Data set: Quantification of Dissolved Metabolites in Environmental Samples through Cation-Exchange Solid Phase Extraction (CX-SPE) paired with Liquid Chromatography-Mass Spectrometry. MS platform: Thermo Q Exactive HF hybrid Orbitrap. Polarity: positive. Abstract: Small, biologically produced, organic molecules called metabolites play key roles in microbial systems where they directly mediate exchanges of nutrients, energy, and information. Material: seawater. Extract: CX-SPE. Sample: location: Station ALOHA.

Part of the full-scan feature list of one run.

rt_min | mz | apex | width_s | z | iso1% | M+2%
9.77 | 445.667 | 3.9e4 | 35 | - | - | -
9.77 | 212.900 | 2.6e4 | 12 | - | - | -
9.77 | 166.087 | 2.4e4 | 26 | - | - | -
9.77 | 153.066 | 2.2e4 | 22 | - | - | -
9.79 | 429.016 | 1.6e5 | 198 | 1 | 11 | -
9.79 | 105.045 | 8.1e4 | 4 | - | - | -
9.79 | 375.081 | 4.5e4 | 8 | - | - | -
9.79 | 103.956 | 2.0e4 | 20 | - | - | -
9.79 | 208.097 | 1.9e4 | 11 | - | - | -
9.79 | 135.102 | 1.8e4 | 6 | - | - | -
9.80 | 339.621 | 1.5e5 | 42 | - | - | -
9.80 | 158.154 | 9.5e4 | 44 | - | - | -
9.80 | 461.140 | 8.7e4 | 37 | - | - | -
9.80 | 456.027 | 7.9e4 | 157 | - | - | -
9.80 | 136.022 | 6.6e4 | 55 | - | - | -
9.80 | 246.243 | 2.7e4 | 188 | - | - | -
9.80 | 277.200 | 2.2e4 | 128 | - | - | -
9.80 | 466.991 | 2.2e4 | 33 | - | - | -
9.82 | 550.709 | 2.5e4 | 21 | - | - | -
9.82 | 456.156 | 2.0e4 | 5 | - | - | -
9.82 | 474.647 | 1.8e4 | 9 | - | - | -
9.82 | 407.050 | 1.8e4 | 8 | - | - | -
9.82 | 219.047 | 1.7e4 | 32 | - | - | -
9.83 | 252.049 | 6.7e4 | 77 | - | - | -
9.83 | 226.123 | 5.3e4 | 141 | - | - | -
9.83 | 187.144 | 3.6e4 | 77 | - | - | -
9.83 | 242.223 | 3.0e4 | 38 | - | - | -
9.83 | 475.705 | 2.4e4 | 23 | 2 | 59 | -
9.83 | 249.124 | 2.4e4 | 93 | - | - | -
9.83 | 163.993 | 2.2e4 | 7 | - | - | -
9.83 | 217.089 | 1.9e4 | 10 | - | - | -
9.83 | 140.107 | 1.8e4 | 9 | - | - | -
9.83 | 188.129 | 1.7e4 | 8 | - | - | -
9.83 | 218.103 | 1.7e4 | 11 | - | - | -
9.85 | 467.147 | 6.1e4 | 40 | - | - | -
9.85 | 168.077 | 4.1e4 | 14 | - | - | -
9.85 | 224.113 | 3.0e4 | 35 | - | - | -
9.85 | 540.231 | 2.5e4 | 5 | - | - | -
9.85 | 416.373 | 1.9e4 | 8 | - | - | -
9.86 | 137.071 | 1.9e4 | 17 | - | - | -
